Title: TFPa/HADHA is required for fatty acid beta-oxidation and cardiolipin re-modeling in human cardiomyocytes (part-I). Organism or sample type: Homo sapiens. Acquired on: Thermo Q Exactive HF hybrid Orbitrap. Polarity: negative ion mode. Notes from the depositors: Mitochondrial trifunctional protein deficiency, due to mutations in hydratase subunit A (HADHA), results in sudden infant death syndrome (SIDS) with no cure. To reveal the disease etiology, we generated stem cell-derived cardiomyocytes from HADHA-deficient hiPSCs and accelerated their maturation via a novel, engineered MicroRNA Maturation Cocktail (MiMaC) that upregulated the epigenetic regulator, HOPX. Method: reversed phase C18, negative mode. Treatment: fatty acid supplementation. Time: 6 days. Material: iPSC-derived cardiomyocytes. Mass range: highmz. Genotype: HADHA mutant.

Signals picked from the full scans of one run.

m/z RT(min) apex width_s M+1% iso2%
1660.8384 6.58 4.5e4 3 - -
1429.1221 6.58 2.2e4 5 85 -
1333.1504 6.59 1.3e5 1 88 44
1716.3288 6.59 6.2e4 4 - -
1594.2731 6.59 4.7e4 6 57 24
1401.1114 6.59 4.2e4 3 92 -
1513.2490 6.59 4.1e4 3 96 -
1808.3445 6.59 4.0e4 4 107 71
1690.3406 6.59 4.0e4 6 - -
1307.1338 6.59 3.8e4 1 96 99
1771.3520 6.59 3.4e4 6 - -
1649.2464 6.59 3.3e4 8 - -
1598.3363 6.59 3.1e4 4 96 45
1822.3549 6.59 2.9e4 5 90 69
1473.1549 6.59 2.7e4 3 82 -
1680.3461 6.59 2.5e4 4 141 103
1796.3430 6.59 2.4e4 4 63 -
1802.3143 6.59 2.4e4 4 101 64
1214.3021 6.59 2.2e4 3 - -
1757.3412 6.59 2.2e4 6 81 68
1784.3691 6.59 2.1e4 1 65 -
1648.8280 6.59 2.0e4 3 52 -
1345.1491 6.59 1.8e4 3 85 57
1359.1654 6.59 1.8e4 1 74 -
1677.3529 6.59 1.8e4 1 - -
1368.9806 6.59 1.7e4 3 - -
1837.3484 6.59 1.7e4 6 - -
1710.3543 6.59 1.7e4 5 - -
1700.3284 6.60 7.9e4 3 - -
1702.3287 6.60 5.4e4 3 - -
1712.3288 6.60 5.3e4 5 100 -
1783.3376 6.60 2.6e4 6 - -
1794.3277 6.60 2.6e4 4 - -
1683.3338 6.60 2.5e4 5 - -
1527.2582 6.60 2.4e4 4 104 83
1817.3430 6.60 2.1e4 2 - -
1703.3723 6.60 2.0e4 3 - -
1730.3084 6.61 4.3e4 4 55 -
1795.3330 6.61 2.9e4 4 - -
1825.3357 6.61 2.4e4 3 78 51
